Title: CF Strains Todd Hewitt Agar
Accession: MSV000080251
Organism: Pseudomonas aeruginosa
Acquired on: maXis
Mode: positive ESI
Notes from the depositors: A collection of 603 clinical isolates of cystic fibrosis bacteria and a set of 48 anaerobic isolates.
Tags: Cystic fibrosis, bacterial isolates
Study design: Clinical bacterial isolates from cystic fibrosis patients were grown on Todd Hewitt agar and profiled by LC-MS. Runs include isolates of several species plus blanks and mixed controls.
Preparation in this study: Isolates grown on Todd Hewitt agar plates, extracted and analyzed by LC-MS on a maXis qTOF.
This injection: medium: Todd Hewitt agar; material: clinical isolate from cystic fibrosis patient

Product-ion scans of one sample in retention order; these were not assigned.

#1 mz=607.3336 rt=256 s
86.0925 4
133.0611 4
136.0745 5
183.1466 4
185.1680 7
213.0860 7
213.1582 11
229.1549 7
230.1139 100
231.1148 11
232.1158 4
244.1251 3
245.1255 4
337.2235 14
338.2297 5
360.1914 5
361.1903 6
365.2173 6
366.2224 3
376.2213 4
382.1742 4
399.2029 4
408.1870 4
436.7383 4
455.2684 4
473.2571 4
594.3257 10
595.3246 4

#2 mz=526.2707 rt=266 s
110.0693 11
114.0947 18
127.0857 11
136.0732 13
155.0844 15
183.1476 12
217.1335 21
229.1559 100
230.1595 31
245.1257 32
263.1394 19
277.1552 16
278.1605 11
286.1765 23
287.1378 15
305.1506 36
313.1538 14
341.1443 18
342.1777 11
361.1752 26
371.2017 14
383.2271 76
384.2364 12
399.2016 58
400.2011 22
401.2091 14
402.2017 21
466.7588 11

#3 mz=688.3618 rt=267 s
110.0694 21
114.0572 23
115.0336 20
147.0777 24
169.1334 21
199.1794 24
213.0887 31
213.1235 27
229.1543 32
230.1156 100
231.1210 42
354.7243 24
360.1946 25
365.2127 33
368.8689 22
382.1706 22
387.1898 29
437.2634 24
443.2497 23
456.7204 20
544.1972 22
562.2780 26
582.2073 20
583.4791 22
594.3355 37
594.3531 25
609.3467 33
610.3409 69

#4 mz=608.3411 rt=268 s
101.0732 14
116.0685 20
171.1485 20
195.1103 20
199.1071 45
199.1445 80
215.1426 14
227.1018 55
229.1163 31
229.1471 17
230.1199 20
241.1535 23
245.1248 17
261.1577 18
287.1508 21
297.1769 18
298.2127 27
342.1802 17
344.1812 100
355.1517 16
397.2402 14
399.2154 18
425.2131 15
455.2655 16
472.2919 15
497.2630 19
583.3238 20
597.3184 13

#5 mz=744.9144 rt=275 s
156.8417 9
169.1384 15
229.1546 100
230.1569 15
233.1288 32
246.1142 12
261.1287 18
275.1604 12
338.1326 20
360.1907 13
367.2313 12
376.1864 15
409.2116 28
426.2332 9
437.2029 62
489.2722 9
510.8047 17
522.2871 12
526.8141 17
530.2883 12
538.2123 11
550.2825 19
572.1915 10
607.2968 15
624.8856 9
633.3474 10
682.3099 12
686.4012 11

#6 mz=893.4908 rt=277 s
197.1228 7
215.1401 15
229.1201 10
230.1132 10
253.2794 7
263.1361 16
266.1281 7
284.1662 7
315.1581 7
344.1837 19
345.1913 12
355.1737 7
360.1917 100
360.2361 15
361.1927 31
390.1930 11
456.3296 7
459.2617 13
460.2749 8
474.2543 7
475.1712 8
496.7571 8
505.2647 7
514.7778 8
740.2631 9
838.4909 17
840.5399 7
893.4993 18

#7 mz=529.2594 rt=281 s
111.0713 6
111.8668 5
128.0702 5
130.0613 6
141.1057 5
149.1297 5
155.0809 5
183.1457 5
196.1168 8
223.2268 4
227.1128 58
228.1211 13
229.1526 8
255.1091 100
256.1130 26
256.1761 5
280.0957 5
280.1589 5
282.1055 5
283.1006 20
284.1075 8
344.6607 5
350.2411 5
354.1396 4
375.0023 5
421.3378 4
439.1958 5
489.4099 6

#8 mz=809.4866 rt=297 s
120.0790 15
131.0017 13
133.0621 12
181.1920 14
211.1025 13
217.1472 14
226.1617 14
314.2270 16
339.2392 13
342.1710 13
360.1889 25
424.7613 12
448.9577 13
459.4262 12
473.2783 100
474.2846 23
475.2707 29
537.8022 14
538.6416 17
558.8654 13
572.3445 22
617.3629 13
660.3330 14
669.8533 14
686.1271 13
715.2675 12
792.9403 15
805.3712 14

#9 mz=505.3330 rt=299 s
110.0672 17
120.0899 13
146.0908 14
149.0223 12
150.0603 13
151.0152 16
154.0831 12
181.1652 13
189.1199 13
195.0571 16
203.0898 16
204.0343 13
211.0996 14
227.1223 15
235.1339 12
242.0952 14
242.1478 14
253.1243 12
293.0938 18
296.0809 15
296.9778 12
335.1725 16
341.2329 12
389.9037 12
415.2702 15
441.1947 12
487.2194 13
505.3380 100

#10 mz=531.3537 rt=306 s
155.9818 14
177.9874 12
191.1486 13
215.0988 15
229.1585 14
235.1175 78
236.1236 42
260.8686 13
267.1347 11
279.0558 13
291.0574 12
294.0530 14
305.9486 14
310.9517 14
319.3436 11
320.9763 16
329.0650 12
359.9479 12
374.9997 12
376.1594 11
383.4038 14
399.0524 11
417.9594 16
430.8677 11
471.1803 11
513.3381 13
514.3493 12
531.3579 100

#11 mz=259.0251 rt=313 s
86.9773 11
98.9817 19
99.9795 13
103.0520 27
111.9858 16
112.9936 9
116.9883 13
131.0005 100
146.0619 16
147.0678 8
149.0137 38
150.9748 17
158.0581 17
159.0709 9
160.0672 11
166.9839 9
167.0198 15
168.9135 17
172.0828 15
175.0626 33
175.9561 13
176.0299 11
185.1278 11
186.0935 12
188.0769 17
197.0863 14
199.0278 16
225.0448 17

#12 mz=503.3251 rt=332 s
119.0484 10
125.0968 10
126.0659 11
149.0099 14
218.8696 11
233.9613 12
244.1678 100
244.2070 13
245.1690 34
247.1471 12
250.9711 12
260.1628 65
261.1696 33
262.1728 12
274.8797 12
280.0553 10
281.9481 12
296.1179 13
302.9991 12
323.0155 12
326.0021 12
368.1088 14
390.8849 10
392.9589 10
408.1686 10
413.1760 10
420.4774 12
432.2372 10
